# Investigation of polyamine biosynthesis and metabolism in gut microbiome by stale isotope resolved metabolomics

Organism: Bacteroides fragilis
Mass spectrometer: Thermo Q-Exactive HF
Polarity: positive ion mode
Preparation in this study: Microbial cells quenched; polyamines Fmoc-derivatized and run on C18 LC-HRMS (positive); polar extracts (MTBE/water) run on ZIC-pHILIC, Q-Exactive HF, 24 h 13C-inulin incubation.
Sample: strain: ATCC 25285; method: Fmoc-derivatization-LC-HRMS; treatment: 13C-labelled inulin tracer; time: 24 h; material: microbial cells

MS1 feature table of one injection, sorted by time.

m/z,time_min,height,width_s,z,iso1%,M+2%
101.0795,0.05,1.6e6,17,-,-,-
115.1121,0.11,9.9e5,9,-,-,-
121.0651,0.12,2.9e6,4,-,-,-
81.0705,0.14,1.1e6,6,-,-,-
149.0235,0.15,4.0e6,9,-,-,-
121.0651,0.15,3.2e6,6,-,-,-
107.0495,0.15,1.1e6,10,-,-,-
129.1276,0.15,7.8e5,15,-,-,-
92.0626,0.20,9.6e5,7,-,-,-
115.1121,0.21,9.4e5,3,1,9,-
149.0234,0.24,4.1e6,6,-,-,-
121.0650,0.25,3.3e6,12,-,-,-
115.1120,0.25,9.6e5,17,-,-,-
279.1592,0.25,9.1e5,33,-,-,-
101.0965,0.26,7.9e5,17,-,-,-
114.0553,0.27,8.1e5,17,-,-,-
101.0795,0.30,1.5e6,9,-,-,-
149.0234,0.32,3.8e6,5,-,-,-
81.0705,0.34,1.0e6,22,-,-,-
101.0797,0.35,1.6e6,4,-,-,-
95.0860,0.36,8.5e5,13,-,-,-
107.0496,0.39,9.0e5,13,-,-,-
92.0626,0.45,1.0e6,14,-,-,-
149.0234,0.50,4.0e6,9,-,-,-
107.0495,0.50,1.0e6,5,-,-,-
100.0398,0.55,3.9e6,2,1,4,-
102.0134,0.56,5.3e6,3,-,-,-
100.1125,0.56,1.6e6,4,-,-,-
159.9692,0.57,4.9e6,5,-,-,-
121.0651,0.57,3.8e6,16,-,-,-
131.9744,0.57,3.2e6,7,-,-,-
247.9434,0.57,2.7e6,6,1,6,14
276.8968,0.57,2.4e6,3,-,-,-
111.9687,0.57,2.4e6,6,-,-,-
186.9564,0.57,2.3e6,4,1,6,-
89.9404,0.57,1.8e6,4,-,-,-
200.9724,0.57,1.8e6,3,-,-,-
116.9722,0.57,1.6e6,4,-,-,-
139.9880,0.57,1.6e6,5,-,-,-
112.9671,0.57,1.6e6,5,-,-,-
117.9598,0.57,1.6e6,5,-,-,-
86.0606,0.57,1.4e6,4,-,-,-
97.9692,0.57,1.2e6,3,-,-,-
199.9880,0.57,1.2e6,4,-,-,-
156.9661,0.57,1.1e6,3,-,-,-
182.9620,0.57,1.0e6,4,-,-,-
114.9645,0.57,9.1e5,4,-,-,-
246.9356,0.57,9.1e5,3,-,-,-
98.9618,0.57,8.5e5,4,-,-,-
176.9720,0.58,2.5e6,4,-,-,-
84.9603,0.58,2.2e6,2,-,-,-
108.5179,0.58,1.6e6,4,-,-,-
251.9145,0.58,8.2e5,3,-,-,-
102.0135,0.60,8.3e6,3,1,2,-
99.5316,0.61,2.6e6,3,-,-,-
198.0011,0.61,2.0e6,13,-,-,-
82.5377,0.61,1.4e6,3,-,-,-
197.0598,0.61,1.2e6,49,1,14,-
84.9603,0.63,2.6e6,4,-,-,-
97.0081,0.63,1.9e6,6,-,-,-
86.0606,0.63,1.3e6,7,-,-,-
101.0795,0.64,2.3e6,4,-,-,-
78.9977,0.64,1.8e6,14,-,-,-
222.9611,0.64,8.7e5,13,-,-,-
97.0081,0.65,1.9e6,6,-,-,-
149.9530,0.70,1.3e6,14,-,-,-
90.5264,0.71,4.5e6,11,-,-,-
148.0186,0.71,3.9e6,13,-,-,-
99.5316,0.71,3.8e6,9,-,-,-
125.9865,0.71,3.4e6,14,-,-,-
139.9823,0.71,9.5e5,14,-,-,-
199.0296,0.71,8.2e5,12,-,-,-
102.0135,0.72,8.0e6,4,-,-,-
176.0136,0.72,2.6e6,13,1,4,-
130.1592,0.72,1.5e6,15,-,-,-
143.9970,0.72,1.1e6,14,-,-,-
207.9854,0.72,9.8e5,13,-,-,-
151.9498,0.72,9.3e5,14,-,-,-
79.0185,0.72,8.3e5,12,-,-,-
97.0081,0.73,2.0e6,7,-,-,-
106.9924,0.73,1.1e6,14,-,-,-
101.0795,0.74,2.3e6,7,-,-,-
86.0606,0.74,9.7e5,6,-,-,-
130.9666,0.74,2.6e6,7,-,-,-
224.9563,0.80,1.0e6,4,-,-,-
122.0578,0.81,4.9e6,4,-,-,-
196.9614,0.81,3.1e6,5,-,-,-
140.0683,0.81,2.4e6,8,-,-,-
168.9664,0.81,1.3e6,5,-,-,-
220.9347,0.81,1.0e6,5,-,-,-
304.8944,0.81,9.8e5,4,-,-,-
288.9220,0.82,1.9e6,11,1,5,-
157.1700,0.82,9.5e5,10,-,-,-
185.1149,0.86,1.2e6,15,-,-,-
122.0579,0.87,6.2e6,18,1,7,-
805.3466,0.88,2.4e6,7,-,-,-
703.3647,0.88,2.3e6,6,1,10,-
600.8822,0.88,2.1e6,7,1,12,-
907.8275,0.88,1.9e6,7,-,-,-
635.3771,0.88,1.0e6,6,-,-,-
159.9675,0.88,9.7e5,9,-,-,-
231.0854,0.89,8.4e5,7,-,-,-
139.0502,0.90,1.9e6,2,-,-,-
668.8694,0.91,8.5e6,7,1,9,-
242.9255,0.91,7.2e6,7,1,3,8
872.8316,0.91,6.9e6,6,1,13,-
974.8129,0.91,6.6e6,7,1,19,6
940.8192,0.91,3.9e6,7,1,19,-
737.3581,0.91,3.4e6,6,1,12,-
771.3526,0.91,2.8e6,6,2,138,-
378.9001,0.91,2.5e6,7,-,-,-
446.8876,0.91,2.5e6,7,1,13,8
744.8445,0.91,2.0e6,6,-,-,-
669.3710,0.91,2.0e6,6,2,41,-
109.1241,0.91,1.9e6,4,-,-,-
873.3359,0.91,1.9e6,7,1,12,-
514.8752,0.91,1.8e6,6,-,-,-
846.8248,0.91,1.6e6,6,1,19,-
710.8501,0.91,1.6e6,6,1,18,-
301.1411,0.91,1.5e6,23,1,18,-
941.3224,0.91,1.5e6,7,-,-,-
676.8570,0.91,1.3e6,7,1,21,-
907.3292,0.91,1.3e6,7,1,14,-
582.8623,0.91,1.2e6,7,-,-,-
718.8372,0.91,1.2e6,6,-,-,-
880.8189,0.91,1.2e6,6,1,19,-
214.1297,0.91,1.1e6,7,-,-,-
78.0945,0.91,1.0e6,7,-,-,-
786.8243,0.91,9.3e5,6,-,-,-
975.3163,0.91,9.2e5,8,2,137,-
85.6485,0.91,8.4e5,7,-,-,-
642.8630,0.91,7.8e5,6,-,-,-
136.0482,0.92,4.9e6,8,1,5,-
228.1456,0.92,1.8e6,7,1,12,-
778.8375,0.92,1.6e6,6,1,25,-
812.8313,0.92,1.5e6,7,1,30,-
217.0472,0.92,1.1e6,14,-,-,-
650.8499,0.92,1.1e6,7,-,-,-
948.8069,0.92,7.8e5,7,-,-,-
110.0580,0.94,2.2e6,14,-,-,-
130.0976,0.94,2.2e6,6,-,-,-
132.1132,0.94,1.6e6,7,-,-,-
370.1596,0.94,1.0e6,5,-,-,-
310.9127,0.94,8.3e5,7,-,-,-
257.1008,0.95,3.4e6,7,1,11,-
226.9620,0.95,1.1e6,9,-,-,-
114.0665,0.96,6.8e6,9,1,5,-
173.1398,0.96,2.0e6,6,-,-,-
139.0503,0.97,4.7e6,8,1,7,-
136.0618,0.97,4.7e6,8,1,6,-
202.1802,0.97,3.4e6,8,1,11,-
737.3729,0.97,2.4e6,2,-,-,-
703.3807,0.97,1.5e6,2,-,-,-
104.0710,0.97,1.4e6,10,-,-,-
771.8855,0.98,4.3e6,3,1,11,-
703.8973,0.98,4.2e6,4,1,11,-
132.1020,0.98,3.6e6,2,-,-,-
839.8749,0.98,2.4e6,3,-,-,-
907.8603,0.98,1.6e6,3,-,-,-
975.8497,0.98,9.0e5,2,-,-,-
567.9225,0.98,5.0e6,4,1,11,-
635.9098,0.98,4.8e6,4,1,13,-
162.0501,0.98,1.3e6,6,-,-,-
737.8920,0.98,1.1e6,2,-,-,-
265.9828,0.98,1.1e6,4,-,-,-
908.8977,0.98,7.7e5,2,-,-,-
363.9602,0.99,6.2e6,4,1,8,-
235.1190,0.99,3.6e6,9,1,14,-
636.9438,0.99,3.5e6,3,-,-,-
704.9313,0.99,2.8e6,3,1,14,-
110.0604,0.99,2.7e6,11,-,-,-
772.9203,0.99,2.5e6,2,-,-,-
840.9086,0.99,2.1e6,2,-,-,-
311.9467,0.99,1.5e6,4,-,-,-
290.0861,0.99,1.5e6,5,-,-,-
197.0047,0.99,1.4e6,5,-,-,-
312.0407,0.99,1.2e6,5,-,-,-
126.0550,0.99,1.2e6,6,-,-,-
208.0694,0.99,1.1e6,6,-,-,-
237.1347,0.99,1.0e6,11,-,-,-
346.0251,0.99,7.8e5,4,-,-,-
500.9693,1.00,7.3e6,4,1,15,-
432.9820,1.00,7.0e6,4,1,11,-
568.9566,1.00,6.1e6,4,1,12,-
705.9652,1.00,2.3e6,3,1,19,-
227.9856,1.00,1.6e6,5,-,-,-
773.9547,1.00,1.5e6,3,-,-,-
156.9986,1.00,1.4e6,7,-,-,-
181.0098,1.00,1.4e6,6,-,-,-
841.9423,1.00,1.2e6,3,-,-,-
637.9779,1.02,4.1e6,3,1,18,-
268.1041,1.02,3.3e6,14,-,-,-
210.0502,1.02,2.6e6,8,-,-,-
158.0636,1.02,2.2e6,10,-,-,-
166.0727,1.02,1.1e6,10,-,-,-
381.0623,1.02,9.7e5,6,-,-,-
174.0139,1.02,9.3e5,5,-,-,-
502.0035,1.03,5.7e6,5,1,16,-
569.9909,1.03,5.6e6,4,1,11,-
118.0865,1.03,4.3e6,13,-,-,-
